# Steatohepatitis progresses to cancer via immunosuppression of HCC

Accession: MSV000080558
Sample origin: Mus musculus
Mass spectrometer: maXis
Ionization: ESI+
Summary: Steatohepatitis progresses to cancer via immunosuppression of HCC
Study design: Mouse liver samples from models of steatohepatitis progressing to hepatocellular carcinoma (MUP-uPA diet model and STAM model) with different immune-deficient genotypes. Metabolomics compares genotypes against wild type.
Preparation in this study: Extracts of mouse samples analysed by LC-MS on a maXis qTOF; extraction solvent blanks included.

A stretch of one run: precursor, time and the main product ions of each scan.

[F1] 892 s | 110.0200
major, above 30% of base peak: 99.0135 96.0097 87.0050. moderate, 5-30%: 105.0146 98.0143 86.0073 77.9998. minor, below 5%: 108.0184 99.9473 97.0097 95.0118 90.9487 88.0049.

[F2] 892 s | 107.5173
major, above 30% of base peak: 95.0115 86.0079. moderate, 5-30%: 105.0152 104.9594 104.0522 99.0107 96.0103 93.0213 88.9450 87.0084 84.0502 84.0161 82.9985 78.0006 77.0027.

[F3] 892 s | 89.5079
major, above 30% of base peak: 87.0050. moderate, 5-30%: 86.0075. minor, below 5%: 78.0003.

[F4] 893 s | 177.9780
major, above 30% of base peak: 174.9654 172.0033 164.9877 161.8318 160.9611 159.0784 155.9739 153.9368 149.0093 146.9608 145.0308 142.9778 138.9781 131.0022 119.0491 117.9393 114.9711 97.9680 95.9718. moderate, 5-30%: 177.9806 162.9736 159.9630 158.9574 154.9767 153.9609 151.0960 135.9468 135.9254 135.0817 125.9643 120.0493 116.9697 115.9792 99.1073 88.9585 84.9599.

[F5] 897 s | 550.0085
major, above 30% of base peak: 526.9923. moderate, 5-30%: 539.0069 538.5050 536.9919 528.9906 527.9964 527.4946 526.8970 526.5011 525.9924 133.9688 90.9474. minor, below 5%: 538.9447 537.9711 532.7233 521.4557 521.1459 520.9839 519.5165 507.2783 494.5525 493.5326 485.4821 485.0086 483.4520 448.7669 418.6658 411.9356 406.3677 350.9480 319.9445 247.9274 204.9604 163.0282 151.9788 115.9605.

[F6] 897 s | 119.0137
major, above 30% of base peak: 119.0173 117.0139 116.0263 113.9647 111.9687 108.0252 108.0075 104.9392 103.9571 101.0587 96.0090 94.9471 74.9556.

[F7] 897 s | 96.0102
major, above 30% of base peak: 96.0102 87.0056. moderate, 5-30%: 90.9486 86.0079 78.0012. minor, below 5%: 94.0117 87.0414.

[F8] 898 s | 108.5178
major, above 30% of base peak: 96.0101 87.0054. moderate, 5-30%: 106.0144 99.9486 97.0101 95.0131 90.9489 86.0081 78.0001. minor, below 5%: 105.0164 100.9437 97.9521 88.0068.

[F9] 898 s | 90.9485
major, above 30% of base peak: 87.0054. moderate, 5-30%: 90.9487. minor, below 5%: 89.0126 88.0221 78.0006 75.0813.

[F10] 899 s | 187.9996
major, above 30% of base peak: 181.9509 164.9904 163.9380 153.9549 135.9465 119.9751 118.9414. moderate, 5-30%: 182.9524 167.9700 163.9670 159.9706 156.9536 146.9602 145.9565 145.9329 141.9563 136.9513 131.9722 129.9713 129.9022 128.9431 125.9646 121.9679 119.9522 118.9816 118.9185 116.9711 116.9291 114.9721 113.9700 110.9680 105.9340 104.9034 97.9711 90.9043 84.9628.

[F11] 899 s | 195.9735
major, above 30% of base peak: 194.1170 173.9843 155.9747 150.9651 132.9565. moderate, 5-30%: 193.9855 193.9257 192.9798 185.0295 182.9526 180.9189 176.9997 175.9863 175.0773 172.9810 170.9721 169.9204 169.0962 168.9790 158.9589 156.9742 153.9814 150.9890 144.9610 142.9533 135.0412 133.9590 129.9971 123.0390 117.9348 116.9883 115.9787 92.9666 90.9033 88.9536 81.0712.

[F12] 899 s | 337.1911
major, above 30% of base peak: 335.1617. moderate, 5-30%: 333.1470 332.8698 331.2112 329.8581 319.1860 314.1982 314.0410 312.9046 301.8972 293.7922 291.2166 289.9222 286.8472 275.8806 263.8343 256.0715 251.0577 249.8478 248.8405 235.8342 234.0312 233.8401 228.9252 216.9456 215.0097 205.9376 202.8704 199.9755 183.1422 183.0042 178.0622 168.9991 147.9873 127.9909 125.9752.

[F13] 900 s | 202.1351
major, above 30% of base peak: 195.9664 177.9787 177.9537 176.9706 158.9619 128.9510. moderate, 5-30%: 196.9669 191.1050 186.9679 186.0126 184.9643 181.9500 181.0985 179.1231 178.9757 178.0836 160.1691 159.9659 159.9464 150.9756 149.9835 146.9597 144.9140 143.9940 141.9691 136.9801 136.9518 135.9459 132.9689 118.9438 117.9318 114.9719 113.9912 113.9676 90.9495 89.9376.

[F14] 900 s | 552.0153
major, above 30% of base peak: 538.5020 527.4930 526.9897. moderate, 5-30%: 550.1281 541.0071 540.5139 540.0056 539.4943 538.9977 538.4443 537.5002 536.9921 531.5102 531.1030 528.4821 527.9849 525.9964 518.2550 507.8470 502.5020 501.9810 451.4816 443.5366 412.0008 411.0719 405.8188 365.8293 346.0917 325.9428 239.0642 222.9705 153.9840 133.9717 117.9601 115.9590. minor, below 5%: 462.9847.

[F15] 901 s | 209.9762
major, above 30% of base peak: 125.9863 84.9597. moderate, 5-30%: 208.0932 205.9313 203.9326 200.9765 194.9425 193.9304 188.9246 186.9423 184.9697 182.8908 180.1301 178.9192 177.0165 175.9814 173.8670 167.9955 164.9284 162.0030 149.0602 145.9897 143.9902 130.0875 115.9810 114.9852 113.9586 113.0146 112.9695 86.0794 84.9373 78.0495 77.0391.
